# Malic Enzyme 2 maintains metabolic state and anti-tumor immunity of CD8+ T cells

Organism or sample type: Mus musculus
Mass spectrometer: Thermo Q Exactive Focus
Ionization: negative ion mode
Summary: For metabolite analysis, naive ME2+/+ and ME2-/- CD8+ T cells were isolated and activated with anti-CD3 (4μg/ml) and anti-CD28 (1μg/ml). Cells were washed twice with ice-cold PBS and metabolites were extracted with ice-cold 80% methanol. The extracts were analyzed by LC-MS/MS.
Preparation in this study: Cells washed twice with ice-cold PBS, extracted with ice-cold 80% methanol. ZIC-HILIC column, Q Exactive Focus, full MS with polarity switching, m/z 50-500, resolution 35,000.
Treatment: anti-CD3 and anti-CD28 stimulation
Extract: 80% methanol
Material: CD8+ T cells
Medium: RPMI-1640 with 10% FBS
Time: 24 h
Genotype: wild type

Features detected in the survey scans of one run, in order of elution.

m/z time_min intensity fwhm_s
492.968 6.44 1.9e5 47
784.007 6.45 3.8e5 93
698.316 6.45 1.8e5 16
750.334 6.45 1.6e5 100
106.041 6.47 7.2e5 5
518.656 6.47 2.9e5 31
586.665 6.47 2.8e5 51
624.663 6.47 1.5e5 31
838.342 6.47 1.4e5 6
339.201 6.48 2.7e5 252
892.255 6.48 1.9e5 81
486.496 6.48 1.4e5 18
599.974 6.48 1.4e5 141
875.264 6.50 1.7e5 57
499.312 6.50 1.7e5 58
888.016 6.50 1.6e5 24
889.014 6.51 2.6e5 49
276.800 6.51 1.4e5 6
445.988 6.53 3.5e5 164
893.252 6.53 1.6e5 79
87.009 6.54 1.7e6 232
515.994 6.54 8.1e5 187
590.659 6.54 1.5e5 17
333.477 6.54 1.3e5 24
892.010 6.56 4.0e5 68
587.996 6.56 3.6e5 130
692.006 6.56 2.8e5 37
482.655 6.56 2.3e5 68
462.325 6.56 2.2e5 119
729.006 6.56 1.3e5 26
385.482 6.57 2.6e5 131
500.643 6.57 2.2e5 21
126.905 6.59 4.4e5 5
587.331 6.59 3.9e5 109
838.750 6.59 2.6e5 30
692.671 6.60 4.6e5 108
570.994 6.60 2.6e5 73
904.761 6.60 2.1e5 7
820.340 6.60 1.9e5 37
926.347 6.60 1.7e5 96
893.750 6.60 1.5e5 37
106.041 6.62 8.2e5 6
490.491 6.62 6.8e5 193
657.336 6.62 1.5e5 76
643.662 6.62 1.5e5 11
675.004 6.63 2.2e5 58
696.334 6.63 1.6e5 81
917.512 6.63 1.6e5 9
390.988 6.63 1.4e5 22
873.343 6.65 4.5e5 161
661.330 6.65 1.9e5 23
693.671 6.65 1.7e5 5
603.667 6.65 1.6e5 71
327.486 6.68 6.4e5 210
733.998 6.68 1.3e5 63
891.011 6.70 4.6e5 130
658.667 6.70 2.6e5 19
894.006 6.70 1.6e5 12
838.008 6.71 1.5e6 174
144.970 6.71 1.4e6 228
123.949 6.71 6.9e5 215
106.923 6.71 5.4e5 208
443.991 6.71 3.0e5 98
747.006 6.71 2.0e5 70
763.342 6.71 2.0e5 153
695.653 6.71 1.9e5 63
838.340 6.71 1.9e5 21
925.015 6.71 1.7e5 22
836.011 6.73 1.0e6 180
383.485 6.73 6.2e5 183
246.983 6.73 5.7e5 217
875.341 6.73 3.0e5 17
438.486 6.73 2.9e5 90
678.998 6.73 2.8e5 30
543.494 6.73 2.7e5 48
568.997 6.73 2.5e5 58
595.499 6.73 2.2e5 189
493.486 6.73 2.0e5 95
927.012 6.73 1.8e5 49
839.658 6.73 1.6e5 37
819.009 6.73 1.6e5 47
698.316 6.73 1.5e5 15
360.460 6.73 1.5e5 137
866.505 6.73 1.3e5 12
125.947 6.74 6.8e5 232
553.992 6.74 3.7e5 75
802.672 6.74 3.3e5 90
409.321 6.74 3.0e5 115
803.338 6.74 3.0e5 57
519.322 6.74 1.8e5 91
459.995 6.74 1.8e5 113
446.654 6.76 2.8e5 66
863.012 6.76 2.7e5 5
852.257 6.76 2.1e5 21
359.979 6.76 1.9e5 58
880.257 6.76 1.9e5 59
978.684 6.77 1.5e5 44
275.481 6.77 1.5e5 199
427.655 6.79 5.2e5 156
872.678 6.79 4.2e5 104
